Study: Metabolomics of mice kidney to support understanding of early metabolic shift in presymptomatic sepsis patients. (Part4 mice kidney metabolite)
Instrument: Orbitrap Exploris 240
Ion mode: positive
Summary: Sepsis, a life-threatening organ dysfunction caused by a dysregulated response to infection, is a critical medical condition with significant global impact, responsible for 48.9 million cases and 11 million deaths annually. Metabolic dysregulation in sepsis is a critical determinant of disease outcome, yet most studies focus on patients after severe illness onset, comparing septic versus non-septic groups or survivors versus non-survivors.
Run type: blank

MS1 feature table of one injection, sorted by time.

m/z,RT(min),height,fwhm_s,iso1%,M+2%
586.453,10.20,6.9e4,3,-,-
380.337,10.20,5.8e4,12,-,-
491.309,10.21,9.4e4,38,-,-
123.055,10.21,8.8e4,74,-,-
427.378,10.21,6.8e4,5,-,-
319.284,10.21,6.4e4,11,-,-
631.393,10.22,9.9e4,15,-,-
542.426,10.22,9.6e4,3,-,-
387.322,10.22,7.8e4,3,-,-
314.277,10.22,7.3e4,9,-,-
361.222,10.22,7.1e4,6,-,-
394.352,10.22,6.2e4,7,-,-
320.316,10.23,1.6e5,4,-,-
303.289,10.23,1.4e5,5,-,-
223.169,10.23,9.5e4,93,-,-
255.158,10.23,7.8e4,32,-,-
207.159,10.23,7.4e4,6,-,-
230.183,10.23,7.0e4,16,-,-
88.021,10.23,6.8e4,12,-,-
168.102,10.23,5.9e4,5,-,-
498.400,10.24,9.4e4,3,-,-
579.362,10.24,7.3e4,19,-,-
454.374,10.25,8.7e4,3,-,-
804.490,10.25,8.6e4,12,-,-
415.211,10.25,6.8e4,15,-,-
135.102,10.25,5.9e4,11,-,-
241.142,10.27,5.2e4,4,-,-
385.154,10.28,4.2e5,4,21,-
471.796,10.28,2.6e5,4,-,-
294.920,10.28,2.5e5,4,-,-
521.773,10.28,1.9e5,4,-,-
507.794,10.28,1.7e5,6,-,-
305.269,10.28,1.5e5,5,-,-
311.295,10.28,1.3e5,8,-,-
394.214,10.28,1.2e5,3,-,-
281.912,10.28,1.0e5,15,-,-
249.206,10.28,8.8e4,17,-,-
70.065,10.28,8.3e4,45,-,-
296.899,10.28,8.2e4,17,-,-
213.185,10.28,8.2e4,20,-,-
410.348,10.28,7.8e4,3,-,-
502.840,10.28,7.6e4,20,-,-
183.138,10.28,7.0e4,49,-,-
154.123,10.28,6.1e4,7,-,-
352.246,10.29,9.8e4,4,-,-
99.080,10.29,8.4e4,28,-,-
86.060,10.29,8.0e4,67,-,-
187.133,10.29,7.8e4,10,-,-
517.778,10.29,6.5e4,7,-,-
67.054,10.29,6.0e4,19,-,-
194.115,10.30,4.5e5,8,-,-
527.403,10.30,1.9e5,15,-,-
281.210,10.30,1.1e5,3,-,-
135.080,10.30,8.2e4,9,-,-
343.296,10.30,8.1e4,15,-,-
254.248,10.30,7.2e4,5,-,-
556.442,10.30,6.5e4,16,-,-
283.263,10.31,3.6e5,149,-,-
265.253,10.31,9.2e4,23,-,-
278.247,10.31,8.6e4,19,-,-
481.818,10.31,8.4e4,3,-,-
225.185,10.32,8.5e4,17,-,-
315.134,10.32,7.1e4,11,-,-
136.989,10.32,7.0e4,7,-,-
350.947,10.32,6.1e4,7,-,-
527.905,10.33,9.4e4,19,-,-
565.855,10.33,9.3e4,26,-,-
137.096,10.33,8.6e4,49,-,-
111.080,10.34,7.0e4,19,-,-
267.231,10.34,5.7e4,7,-,-
244.227,10.34,5.5e4,15,-,-
448.350,10.34,5.2e4,7,-,-
325.235,10.35,9.0e4,13,-,-
295.226,10.35,6.5e4,7,-,-
237.185,10.35,6.1e4,14,-,-
455.288,10.35,6.1e4,5,-,-
394.352,10.35,5.8e4,5,-,-
297.279,10.36,7.6e4,30,-,-
220.935,10.36,6.7e4,22,-,-
103.075,10.36,5.9e4,7,-,-
361.222,10.36,5.9e4,8,-,-
230.183,10.36,5.2e4,3,-,-
139.112,10.38,8.1e4,24,-,-
284.267,10.38,7.7e4,40,-,-
347.126,10.38,7.5e4,5,-,-
318.264,10.38,7.1e4,13,-,-
282.204,10.38,6.4e4,17,-,-
249.206,10.38,5.4e4,6,-,-
239.126,10.38,5.0e4,5,-,-
253.180,10.39,8.3e4,53,-,-
397.271,10.39,7.2e4,15,-,-
139.075,10.39,6.7e4,15,-,-
463.343,10.41,9.9e4,4,-,-
321.240,10.41,9.7e4,3,-,-
246.862,10.41,8.5e4,99,-,-
595.372,10.41,7.4e4,7,-,-
481.818,10.41,6.8e4,8,-,-
127.075,10.41,6.7e4,9,-,-
570.458,10.41,5.8e4,6,-,-
329.280,10.42,1.5e5,3,-,-
221.117,10.42,9.4e4,68,-,-
89.071,10.42,9.0e4,25,-,-
469.329,10.42,8.4e4,4,-,-
168.102,10.42,7.5e4,9,-,-
532.710,10.42,7.0e4,17,-,-
609.882,10.42,6.5e4,7,-,-
103.050,10.42,5.2e4,5,-,-
364.342,10.43,4.0e5,5,24,-
444.299,10.43,2.5e5,5,-,-
449.254,10.43,2.0e5,5,-,-
487.210,10.43,1.8e5,3,-,-
347.316,10.43,1.3e5,4,-,-
294.866,10.43,6.3e4,8,-,-
153.127,10.43,5.9e4,5,-,-
203.053,10.43,5.2e4,7,-,-
471.237,10.44,3.6e5,5,-,-
441.330,10.44,9.9e4,4,-,-
296.899,10.44,8.9e4,14,-,-
593.442,10.44,6.3e4,6,-,-
505.892,10.44,5.2e4,6,-,-
820.597,10.46,7.5e4,3,-,-
548.453,10.46,7.4e4,47,-,-
467.301,10.46,6.6e4,5,-,-
93.070,10.46,5.7e4,7,-,-
371.101,10.48,2.2e5,5,-,-
365.303,10.48,8.2e4,8,-,-
670.233,10.48,7.1e4,9,-,-
215.126,10.48,6.9e4,13,-,-
380.301,10.49,5.9e4,6,-,-
300.290,10.49,5.9e4,6,-,-
517.779,10.50,7.1e4,5,-,-
85.101,10.50,7.0e4,5,-,-
199.133,10.50,6.1e4,5,-,-
732.547,10.51,2.5e5,6,40,-
269.211,10.51,8.4e4,9,-,-
600.698,10.51,7.8e4,33,-,-
144.102,10.51,6.9e4,7,-,-
109.065,10.51,6.6e4,9,-,-
228.232,10.52,4.2e5,6,-,-
688.521,10.52,3.7e5,5,-,-
631.392,10.52,8.2e4,9,-,-
415.211,10.52,7.9e4,38,-,-
291.195,10.52,7.4e4,10,-,-
361.222,10.52,6.3e4,9,-,-
142.086,10.52,5.8e4,10,-,-
314.269,10.53,1.5e5,5,-,-
255.158,10.53,9.0e4,65,-,-
495.224,10.53,7.9e4,26,-,-
318.264,10.53,7.3e4,5,-,-
380.337,10.53,6.7e4,5,-,-
505.390,10.54,1.3e5,26,-,-
253.142,10.54,7.2e4,10,-,-
184.133,10.54,6.3e4,8,-,-
315.253,10.54,6.3e4,4,-,-
644.495,10.55,4.3e5,6,-,-
521.829,10.55,8.0e4,19,-,-
394.352,10.55,6.7e4,5,-,-
469.296,10.55,6.5e4,22,-,-
472.780,10.55,6.1e4,5,-,-
150.112,10.55,5.7e4,7,-,-
279.232,10.56,1.5e5,7,-,-
261.221,10.56,6.9e4,3,-,-
163.075,10.56,6.8e4,24,-,-
469.329,10.56,6.5e4,6,-,-
470.812,10.57,2.2e5,5,-,-
515.263,10.57,2.1e5,5,-,-
493.281,10.57,2.0e5,5,-,-
471.796,10.57,2.0e5,4,-,-
531.237,10.57,1.1e5,3,-,-
213.185,10.57,9.6e4,18,-,-
507.794,10.57,8.9e4,26,-,-
481.817,10.57,7.4e4,5,-,-
369.384,10.57,6.9e4,10,-,-
131.070,10.57,6.2e4,7,-,-
106.086,10.57,5.4e4,8,-,-
463.343,10.58,9.2e4,6,-,-
564.359,10.58,8.8e4,16,-,-
394.316,10.58,7.6e4,3,-,-
103.050,10.58,7.3e4,8,-,-
250.086,10.60,2.8e5,5,-,-
362.212,10.60,1.7e5,5,-,-
624.236,10.60,8.5e4,18,-,-
135.117,10.60,7.8e4,47,-,-
502.840,10.60,7.0e4,6,-,-
246.178,10.60,6.1e4,5,-,-
379.238,10.61,5.0e5,5,24,-
241.216,10.61,1.9e5,5,-,-
300.290,10.61,7.4e4,8,-,-
572.454,10.62,1.0e5,3,-,-
254.248,10.62,9.9e4,5,-,-
187.133,10.62,8.7e4,22,-,-
615.455,10.62,6.3e4,5,-,-
700.266,10.62,5.6e4,5,-,-
505.892,10.62,5.6e4,4,-,-
384.838,10.62,5.3e4,11,-,-
189.112,10.63,1.3e5,9,-,-
441.330,10.63,1.1e5,4,-,-
111.080,10.63,8.3e4,18,-,-
142.123,10.63,7.9e4,7,-,-
285.279,10.63,7.0e4,6,-,-
